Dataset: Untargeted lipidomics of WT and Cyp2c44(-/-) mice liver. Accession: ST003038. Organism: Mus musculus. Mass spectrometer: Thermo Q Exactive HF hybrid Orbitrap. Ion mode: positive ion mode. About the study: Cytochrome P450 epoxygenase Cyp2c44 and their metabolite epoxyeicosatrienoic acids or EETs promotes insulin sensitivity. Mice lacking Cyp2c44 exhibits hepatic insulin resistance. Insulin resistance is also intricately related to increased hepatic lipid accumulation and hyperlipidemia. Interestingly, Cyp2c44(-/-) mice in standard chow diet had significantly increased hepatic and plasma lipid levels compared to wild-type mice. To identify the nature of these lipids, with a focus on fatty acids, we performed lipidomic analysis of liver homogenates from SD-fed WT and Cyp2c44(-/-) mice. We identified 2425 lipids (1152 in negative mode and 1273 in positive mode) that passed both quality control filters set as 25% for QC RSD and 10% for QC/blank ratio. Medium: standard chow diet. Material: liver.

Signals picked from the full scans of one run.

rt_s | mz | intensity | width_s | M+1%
91 | 416.191 | 1.1e6 | 12 | -
91 | 356.169 | 1.1e6 | 6 | -
91 | 457.204 | 1.0e6 | 10 | -
91 | 585.289 | 9.7e5 | 13 | -
91 | 541.261 | 9.6e5 | 14 | -
91 | 417.210 | 9.6e5 | 10 | -
91 | 377.157 | 9.5e5 | 9 | -
91 | 377.216 | 9.0e5 | 5 | -
92 | 404.227 | 8.0e6 | 22 | 21
92 | 313.163 | 7.9e6 | 12 | -
92 | 276.180 | 6.9e6 | 11 | -
92 | 323.147 | 4.9e6 | 10 | -
92 | 209.117 | 4.2e6 | 16 | -
92 | 343.174 | 4.1e6 | 17 | -
92 | 285.133 | 3.2e6 | 11 | -
92 | 457.241 | 2.5e6 | 19 | -
92 | 379.172 | 2.4e6 | 18 | -
92 | 259.154 | 2.2e6 | 10 | -
92 | 404.191 | 2.1e6 | 16 | -
92 | 335.146 | 1.6e6 | 12 | -
92 | 315.143 | 1.4e6 | 11 | -
92 | 393.188 | 1.4e6 | 19 | -
92 | 389.217 | 1.4e6 | 10 | -
92 | 427.194 | 1.3e6 | 17 | -
92 | 204.123 | 1.3e6 | 13 | -
92 | 307.152 | 1.3e6 | 20 | -
92 | 429.210 | 1.2e6 | 14 | -
92 | 424.254 | 1.2e6 | 14 | -
92 | 373.205 | 1.2e6 | 16 | -
92 | 471.258 | 1.2e6 | 22 | -
92 | 451.193 | 1.1e6 | 11 | -
92 | 527.245 | 1.1e6 | 17 | -
92 | 509.235 | 1.1e6 | 19 | -
92 | 485.235 | 1.1e6 | 16 | -
92 | 426.233 | 1.1e6 | 7 | -
92 | 495.219 | 1.0e6 | 15 | -
92 | 315.164 | 9.8e5 | 10 | -
92 | 427.173 | 9.3e5 | 8 | -
92 | 272.157 | 8.9e5 | 11 | -
93 | 229.107 | 5.2e6 | 9 | -
